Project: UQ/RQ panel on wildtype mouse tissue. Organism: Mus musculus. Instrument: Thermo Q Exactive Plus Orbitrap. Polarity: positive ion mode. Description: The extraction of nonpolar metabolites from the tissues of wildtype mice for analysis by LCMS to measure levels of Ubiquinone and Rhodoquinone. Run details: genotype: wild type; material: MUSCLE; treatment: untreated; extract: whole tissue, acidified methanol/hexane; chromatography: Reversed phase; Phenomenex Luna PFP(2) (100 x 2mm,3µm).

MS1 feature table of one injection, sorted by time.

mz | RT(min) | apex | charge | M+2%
748.530 | 6.13 | 2.1e4 | - | -
873.748 | 6.13 | 2.0e4 | - | -
662.443 | 6.13 | 1.9e4 | - | -
795.617 | 6.13 | 1.9e4 | - | -
627.384 | 6.13 | 1.6e4 | - | -
948.686 | 6.13 | 1.6e4 | - | -
692.493 | 6.13 | 1.6e4 | - | -
683.429 | 6.14 | 3.2e4 | - | -
757.603 | 6.14 | 3.0e4 | - | -
829.629 | 6.14 | 2.5e4 | - | -
960.712 | 6.14 | 2.0e4 | - | -
890.781 | 6.14 | 1.8e4 | - | -
774.449 | 6.15 | 2.7e4 | - | -
836.569 | 6.15 | 1.7e4 | - | -
633.441 | 6.15 | 1.5e4 | - | -
751.501 | 6.16 | 1.9e4 | - | -
827.617 | 6.18 | 2.2e4 | - | -
648.477 | 6.19 | 2.9e4 | - | -
639.409 | 6.19 | 2.8e4 | - | -
636.594 | 6.19 | 2.8e4 | - | -
643.372 | 6.19 | 2.8e4 | 1 | -
707.485 | 6.19 | 2.5e4 | - | -
874.807 | 6.19 | 1.9e4 | - | -
662.451 | 6.19 | 1.5e4 | - | -
757.474 | 6.20 | 4.3e4 | - | -
654.608 | 6.20 | 2.8e4 | - | -
653.481 | 6.20 | 1.8e4 | - | -
796.656 | 6.20 | 1.7e4 | - | -
646.465 | 6.20 | 1.7e4 | - | -
637.398 | 6.20 | 1.6e4 | - | -
636.589 | 6.21 | 2.9e4 | - | -
737.549 | 6.21 | 2.6e4 | - | -
603.445 | 6.21 | 2.3e4 | - | -
667.401 | 6.21 | 1.8e4 | - | -
792.569 | 6.21 | 1.7e4 | - | -
848.627 | 6.21 | 1.7e4 | - | -
861.489 | 6.21 | 1.6e4 | - | -
666.608 | 6.22 | 3.4e4 | - | -
694.638 | 6.22 | 2.7e4 | - | -
888.767 | 6.22 | 2.7e4 | - | -
845.623 | 6.22 | 2.6e4 | - | -
670.620 | 6.22 | 2.4e4 | - | -
705.507 | 6.22 | 2.0e4 | - | -
604.609 | 6.22 | 1.9e4 | - | -
608.590 | 6.22 | 1.8e4 | - | -
602.602 | 6.22 | 1.6e4 | - | -
948.823 | 6.25 | 4.2e4 | - | -
947.702 | 6.25 | 3.9e4 | - | -
675.502 | 6.25 | 3.2e4 | - | -
786.599 | 6.25 | 2.7e4 | - | -
949.808 | 6.25 | 2.4e4 | - | -
825.594 | 6.25 | 2.4e4 | - | -
623.385 | 6.25 | 2.2e4 | - | -
836.588 | 6.25 | 2.1e4 | - | -
809.570 | 6.25 | 2.1e4 | - | -
824.679 | 6.25 | 1.8e4 | - | -
627.594 | 6.25 | 1.7e4 | - | -
797.654 | 6.26 | 2.3e4 | - | -
604.619 | 6.26 | 2.0e4 | - | -
957.710 | 6.27 | 2.8e4 | - | -
624.598 | 6.27 | 2.3e4 | 1 | -
769.606 | 6.27 | 2.3e4 | - | -
672.518 | 6.27 | 2.0e4 | - | -
614.489 | 6.27 | 2.0e4 | - | -
855.625 | 6.28 | 4.1e4 | - | -
802.612 | 6.28 | 2.9e4 | - | -
793.560 | 6.28 | 2.7e4 | - | -
654.610 | 6.28 | 2.6e4 | - | -
801.483 | 6.28 | 2.2e4 | - | -
733.552 | 6.28 | 2.2e4 | - | -
957.718 | 6.28 | 2.1e4 | - | -
812.642 | 6.28 | 2.0e4 | - | -
860.689 | 6.28 | 2.0e4 | - | -
795.546 | 6.28 | 1.7e4 | - | -
772.626 | 6.28 | 1.6e4 | - | -
799.572 | 6.29 | 4.1e4 | - | -
788.603 | 6.29 | 3.1e4 | - | -
785.574 | 6.29 | 2.9e4 | - | -
699.414 | 6.29 | 2.5e4 | 1 | -
755.562 | 6.29 | 2.2e4 | - | -
704.512 | 6.29 | 2.0e4 | - | -
605.525 | 6.29 | 1.6e4 | - | -
900.789 | 6.30 | 4.1e4 | - | -
847.626 | 6.30 | 2.6e4 | - | -
735.526 | 6.30 | 1.7e4 | - | -
719.495 | 6.31 | 1.6e4 | - | -
645.449 | 6.33 | 3.3e4 | - | -
853.716 | 6.34 | 4.3e4 | - | -
787.588 | 6.34 | 4.3e4 | - | -
859.689 | 6.34 | 3.3e4 | - | -
837.589 | 6.34 | 2.9e4 | - | -
880.638 | 6.34 | 2.8e4 | - | -
827.593 | 6.34 | 2.8e4 | - | -
766.523 | 6.34 | 2.5e4 | - | -
748.538 | 6.34 | 2.4e4 | - | -
623.386 | 6.34 | 2.3e4 | - | -
653.474 | 6.34 | 2.2e4 | - | -
849.603 | 6.34 | 2.2e4 | - | -
973.727 | 6.34 | 2.1e4 | - | -
731.425 | 6.34 | 2.1e4 | - | -
796.666 | 6.34 | 1.9e4 | - | -
938.240 | 6.34 | 1.8e4 | 1 | -
977.693 | 6.34 | 1.8e4 | - | -
702.529 | 6.34 | 1.7e4 | - | -
704.516 | 6.34 | 1.7e4 | - | -
968.708 | 6.34 | 1.7e4 | - | -
790.568 | 6.34 | 1.7e4 | - | -
958.721 | 6.34 | 1.6e4 | - | -
715.547 | 6.34 | 1.6e4 | - | -
745.555 | 6.34 | 1.6e4 | - | -
660.662 | 6.34 | 1.5e4 | 1 | -
602.522 | 6.36 | 4.3e4 | - | -
677.465 | 6.36 | 4.3e4 | - | -
963.722 | 6.36 | 4.2e4 | - | -
811.582 | 6.36 | 4.1e4 | - | -
928.716 | 6.36 | 4.0e4 | - | -
961.706 | 6.36 | 4.0e4 | 1 | -
626.587 | 6.36 | 3.9e4 | - | -
813.616 | 6.36 | 3.7e4 | - | -
699.400 | 6.36 | 3.5e4 | - | -
616.626 | 6.36 | 3.3e4 | - | -
655.386 | 6.36 | 3.2e4 | - | -
797.554 | 6.36 | 3.2e4 | - | -
774.567 | 6.36 | 2.7e4 | - | -
688.527 | 6.36 | 2.6e4 | - | -
955.723 | 6.36 | 2.6e4 | - | -
758.579 | 6.36 | 2.6e4 | - | -
623.375 | 6.36 | 2.5e4 | - | -
861.623 | 6.36 | 2.5e4 | - | -
786.589 | 6.36 | 2.5e4 | - | -
829.606 | 6.36 | 2.4e4 | 1 | -
667.407 | 6.36 | 2.3e4 | - | -
624.590 | 6.36 | 2.3e4 | - | -
771.610 | 6.36 | 2.3e4 | - | -
818.600 | 6.36 | 2.3e4 | - | -
761.580 | 6.36 | 2.3e4 | - | -
723.501 | 6.36 | 2.2e4 | - | -
812.629 | 6.36 | 2.0e4 | - | -
639.342 | 6.36 | 1.9e4 | - | -
608.579 | 6.36 | 1.9e4 | - | -
912.224 | 6.36 | 1.8e4 | - | -
828.606 | 6.36 | 1.8e4 | - | -
692.491 | 6.36 | 1.8e4 | - | -
743.439 | 6.36 | 1.7e4 | - | -
710.500 | 6.36 | 1.6e4 | - | -
744.581 | 6.36 | 1.6e4 | - | -
659.418 | 6.36 | 1.5e4 | - | -
683.442 | 6.37 | 3.5e4 | - | -
880.744 | 6.37 | 3.0e4 | - | -
864.625 | 6.37 | 2.6e4 | - | -
661.451 | 6.37 | 2.5e4 | - | -
755.575 | 6.37 | 2.5e4 | 1 | -
604.609 | 6.37 | 2.4e4 | - | -
821.610 | 6.37 | 2.4e4 | - | -
689.502 | 6.37 | 2.1e4 | 1 | -
784.615 | 6.37 | 2.1e4 | - | -
789.602 | 6.37 | 2.0e4 | - | -
833.586 | 6.37 | 2.0e4 | - | -
629.607 | 6.37 | 1.7e4 | - | -
600.490 | 6.37 | 1.7e4 | - | -
816.651 | 6.37 | 1.7e4 | - | -
743.567 | 6.37 | 1.6e4 | - | -
753.497 | 6.38 | 2.7e4 | - | -
925.237 | 6.38 | 2.6e4 | 1 | -
749.534 | 6.38 | 1.9e4 | - | -
743.577 | 6.38 | 1.8e4 | - | -
975.731 | 6.38 | 1.6e4 | - | -
824.675 | 6.38 | 1.6e4 | - | -
614.481 | 6.39 | 1.7e4 | - | -
913.226 | 6.39 | 1.6e4 | - | -
855.748 | 6.40 | 3.0e4 | - | -
821.759 | 6.40 | 2.3e4 | - | -
805.584 | 6.40 | 1.8e4 | - | -
733.543 | 6.40 | 1.6e4 | - | -
820.744 | 6.41 | 4.2e4 | - | -
848.782 | 6.41 | 2.4e4 | - | -
810.566 | 6.41 | 1.6e4 | - | -
639.408 | 6.42 | 3.5e4 | 1 | -
840.689 | 6.42 | 3.4e4 | - | -
757.598 | 6.42 | 3.2e4 | 1 | -
799.551 | 6.42 | 3.0e4 | - | -
816.668 | 6.42 | 3.0e4 | - | -
861.633 | 6.42 | 2.8e4 | - | -
804.600 | 6.42 | 2.3e4 | - | -
795.616 | 6.42 | 2.1e4 | - | -
832.629 | 6.42 | 1.7e4 | - | -
609.361 | 6.43 | 1.6e4 | - | -
849.619 | 6.43 | 1.6e4 | - | -
979.705 | 6.43 | 1.6e4 | - | -
676.457 | 6.43 | 1.6e4 | - | -
844.703 | 6.44 | 1.8e4 | - | -
642.507 | 6.44 | 1.8e4 | - | -
733.557 | 6.44 | 1.7e4 | - | -
815.669 | 6.45 | 3.7e4 | - | -
648.466 | 6.45 | 2.3e4 | - | -
672.534 | 6.45 | 2.3e4 | - | -
799.684 | 6.45 | 1.9e4 | - | -
901.685 | 6.46 | 2.9e4 | 1 | -
699.413 | 6.46 | 2.5e4 | - | -
801.484 | 6.46 | 2.4e4 | - | -
802.613 | 6.46 | 2.3e4 | - | -
636.595 | 6.46 | 2.2e4 | - | -
829.616 | 6.46 | 2.2e4 | - | -
827.602 | 6.46 | 2.0e4 | - | -
622.429 | 6.46 | 2.0e4 | - | -
630.488 | 6.46 | 1.9e4 | - | -
812.625 | 6.46 | 1.8e4 | - | -
667.417 | 6.46 | 1.8e4 | - | -
735.518 | 6.46 | 1.8e4 | - | -
705.512 | 6.46 | 1.6e4 | - | -
975.748 | 6.46 | 1.6e4 | - | -
955.763 | 6.50 | 2.9e4 | - | -
750.519 | 6.50 | 1.6e4 | - | -
964.736 | 6.50 | 1.6e4 | - | -
757.473 | 6.51 | 4.4e4 | - | -
855.631 | 6.51 | 3.4e4 | - | -
888.758 | 6.51 | 2.8e4 | - | -
837.591 | 6.51 | 2.6e4 | - | -
774.449 | 6.51 | 2.4e4 | - | -
755.559 | 6.51 | 2.2e4 | - | -
694.633 | 6.51 | 2.2e4 | - | -
633.445 | 6.51 | 1.6e4 | - | -
683.435 | 6.52 | 2.6e4 | - | -
959.716 | 6.52 | 1.8e4 | - | -
972.742 | 6.53 | 3.0e4 | - | -
629.483 | 6.54 | 2.6e4 | - | -
753.505 | 6.54 | 2.4e4 | - | -
750.525 | 6.55 | 1.6e4 | - | -
702.417 | 6.56 | 2.7e4 | - | -
786.598 | 6.56 | 2.2e4 | - | -
817.598 | 6.56 | 2.1e4 | - | -
735.530 | 6.56 | 1.6e4 | - | -
699.396 | 6.57 | 2.2e4 | - | -
737.540 | 6.58 | 3.0e4 | - | -
758.582 | 6.58 | 1.8e4 | - | -
800.588 | 6.58 | 1.7e4 | - | -
942.735 | 6.59 | 2.6e4 | - | -
836.579 | 6.59 | 2.5e4 | - | -
900.678 | 6.59 | 2.5e4 | - | -
853.619 | 6.59 | 2.4e4 | - | -
624.595 | 6.59 | 2.2e4 | 1 | -
849.603 | 6.59 | 1.7e4 | - | -
796.647 | 6.59 | 1.7e4 | - | -
691.486 | 6.60 | 1.7e4 | - | -
767.526 | 6.60 | 1.5e4 | - | -
901.670 | 6.61 | 2.6e4 | - | -
877.749 | 6.63 | 3.4e4 | - | -
793.565 | 6.63 | 2.5e4 | - | -
860.790 | 6.63 | 2.3e4 | - | -
774.574 | 6.63 | 2.1e4 | - | -
726.455 | 6.63 | 1.8e4 | - | -
784.613 | 6.63 | 1.6e4 | - | -
864.631 | 6.64 | 2.7e4 | - | -
648.475 | 6.64 | 2.4e4 | - | -
716.554 | 6.64 | 2.0e4 | - | -
665.631 | 6.64 | 1.9e4 | - | -
833.594 | 6.64 | 1.8e4 | 1 | -
862.763 | 6.64 | 1.5e4 | - | -
839.678 | 6.65 | 4.3e4 | - | -
928.716 | 6.65 | 4.0e4 | - | -
953.725 | 6.65 | 4.0e4 | - | -
639.426 | 6.65 | 3.8e4 | - | -
813.614 | 6.65 | 3.6e4 | - | -
787.588 | 6.65 | 3.6e4 | 1 | 38
785.576 | 6.65 | 3.4e4 | - | -
837.587 | 6.65 | 3.3e4 | - | -
847.632 | 6.65 | 3.1e4 | - | -
833.440 | 6.65 | 2.9e4 | - | -
817.605 | 6.65 | 2.8e4 | - | -
774.433 | 6.65 | 2.8e4 | - | -
829.631 | 6.65 | 2.7e4 | - | -
753.499 | 6.65 | 2.7e4 | - | -
950.672 | 6.65 | 2.4e4 | - | -
797.561 | 6.65 | 2.1e4 | - | -
705.512 | 6.65 | 2.0e4 | - | -
761.574 | 6.65 | 1.9e4 | - | -
758.596 | 6.65 | 1.8e4 | - | -
646.629 | 6.65 | 1.8e4 | - | -
608.579 | 6.65 | 1.8e4 | - | -
796.669 | 6.65 | 1.8e4 | - | -
987.725 | 6.65 | 1.7e4 | - | -
630.484 | 6.65 | 1.7e4 | - | -
792.545 | 6.65 | 1.6e4 | - | -
826.586 | 6.65 | 1.6e4 | - | -
653.474 | 6.65 | 1.6e4 | - | -
799.568 | 6.66 | 3.6e4 | 1 | -
671.469 | 6.66 | 3.4e4 | - | -
655.493 | 6.66 | 2.9e4 | - | -
783.613 | 6.66 | 2.4e4 | - | -
969.715 | 6.66 | 2.3e4 | - | -
674.507 | 6.66 | 1.9e4 | - | -
809.569 | 6.66 | 1.9e4 | - | -
960.722 | 6.66 | 1.9e4 | - | -
662.447 | 6.66 | 1.7e4 | - | -
812.636 | 6.66 | 1.6e4 | - | -
757.473 | 6.67 | 4.3e4 | - | -
664.625 | 6.67 | 3.8e4 | - | -
682.640 | 6.67 | 3.3e4 | - | -
843.722 | 6.67 | 2.8e4 | - | -
840.700 | 6.67 | 2.8e4 | - | -
942.722 | 6.67 | 2.5e4 | - | -
830.646 | 6.67 | 2.1e4 | - | -
846.618 | 6.67 | 2.1e4 | - | -
823.646 | 6.67 | 2.0e4 | - | -
633.441 | 6.67 | 2.0e4 | - | -
786.591 | 6.67 | 2.0e4 | - | -
629.611 | 6.67 | 1.9e4 | - | -
970.731 | 6.67 | 1.8e4 | - | -
735.519 | 6.67 | 1.7e4 | - | -
642.508 | 6.67 | 1.7e4 | - | -
852.722 | 6.67 | 1.6e4 | - | -
916.687 | 6.68 | 3.2e4 | - | -
834.763 | 6.68 | 2.1e4 | 1 | -
758.585 | 6.71 | 1.7e4 | - | -
849.606 | 6.71 | 1.7e4 | - | -
601.518 | 6.72 | 4.0e4 | - | -
699.412 | 6.72 | 2.5e4 | - | -
797.568 | 6.72 | 1.9e4 | - | -
652.636 | 6.72 | 1.9e4 | 1 | -
814.648 | 6.74 | 2.3e4 | - | -
967.689 | 6.74 | 2.0e4 | - | -
746.557 | 6.74 | 1.7e4 | - | -
802.605 | 6.75 | 2.9e4 | - | -
675.512 | 6.75 | 2.6e4 | - | -
789.580 | 6.75 | 1.8e4 | - | -
703.522 | 6.75 | 1.7e4 | - | -
731.410 | 6.75 | 1.7e4 | - | -
639.408 | 6.76 | 3.0e4 | - | -
683.443 | 6.76 | 2.7e4 | - | -
810.568 | 6.76 | 1.8e4 | - | -
605.529 | 6.76 | 1.6e4 | - | -
842.697 | 6.77 | 3.5e4 | - | -
965.723 | 6.77 | 2.7e4 | - | -
942.732 | 6.77 | 2.6e4 | - | -
737.543 | 6.77 | 2.2e4 | - | -
674.498 | 6.77 | 1.8e4 | - | -
804.606 | 6.77 | 1.6e4 | - | -
652.629 | 6.77 | 1.5e4 | - | -
851.603 | 6.78 | 1.9e4 | - | -
953.730 | 6.80 | 3.8e4 | - | -
872.752 | 6.80 | 3.2e4 | - | -
973.747 | 6.80 | 3.0e4 | 1 | -
793.565 | 6.80 | 3.0e4 | - | -
814.638 | 6.80 | 2.7e4 | - | -
964.719 | 6.80 | 2.6e4 | - | -
944.709 | 6.80 | 2.3e4 | - | -
633.440 | 6.80 | 1.9e4 | - | -
899.747 | 6.81 | 4.0e4 | - | -
811.579 | 6.81 | 3.1e4 | - | -
932.700 | 6.81 | 2.9e4 | - | -
793.552 | 6.81 | 2.4e4 | - | -
643.370 | 6.81 | 2.1e4 | - | -
676.441 | 6.81 | 2.1e4 | - | -
830.619 | 6.81 | 2.0e4 | - | -
784.614 | 6.81 | 1.7e4 | - | -
687.542 | 6.81 | 1.6e4 | - | -
962.730 | 6.81 | 1.5e4 | - | -
672.519 | 6.83 | 2.5e4 | - | -
877.630 | 6.83 | 1.8e4 | - | -
707.482 | 6.84 | 2.2e4 | - | -
977.697 | 6.84 | 1.6e4 | - | -
602.522 | 6.85 | 4.1e4 | - | -
926.707 | 6.85 | 3.8e4 | - | -
605.409 | 6.85 | 3.7e4 | - | -
916.699 | 6.85 | 3.5e4 | - | -
645.455 | 6.85 | 3.5e4 | - | -
639.423 | 6.85 | 3.4e4 | 1 | -
861.613 | 6.85 | 3.2e4 | - | -
626.584 | 6.85 | 3.1e4 | - | -
683.431 | 6.85 | 2.9e4 | 1 | -
823.632 | 6.85 | 2.8e4 | - | -
769.600 | 6.85 | 2.6e4 | - | -
829.616 | 6.85 | 2.6e4 | - | -
796.660 | 6.85 | 2.6e4 | - | -
623.373 | 6.85 | 2.5e4 | - | -
758.454 | 6.85 | 2.4e4 | - | -
699.398 | 6.85 | 2.3e4 | - | -
691.493 | 6.85 | 2.2e4 | - | -
821.609 | 6.85 | 2.2e4 | - | -
729.533 | 6.85 | 2.1e4 | - | -
723.504 | 6.85 | 2.0e4 | - | -
733.545 | 6.85 | 2.0e4 | 1 | -
721.488 | 6.85 | 2.0e4 | - | -
603.451 | 6.85 | 1.8e4 | - | -
944.721 | 6.85 | 1.8e4 | - | -
772.612 | 6.85 | 1.7e4 | - | -
627.386 | 6.85 | 1.7e4 | - | -
643.455 | 6.85 | 1.7e4 | - | -
758.577 | 6.85 | 1.7e4 | - | -
744.577 | 6.85 | 1.6e4 | - | -
979.705 | 6.85 | 1.6e4 | - | -
790.581 | 6.85 | 1.5e4 | - | -
839.677 | 6.86 | 3.7e4 | - | -
732.551 | 6.86 | 3.1e4 | - | -
965.707 | 6.86 | 2.5e4 | - | -
774.566 | 6.86 | 2.4e4 | - | -
847.632 | 6.86 | 2.2e4 | - | -
940.258 | 6.86 | 1.8e4 | - | -
815.637 | 6.86 | 1.7e4 | - | -
702.529 | 6.86 | 1.7e4 | - | -
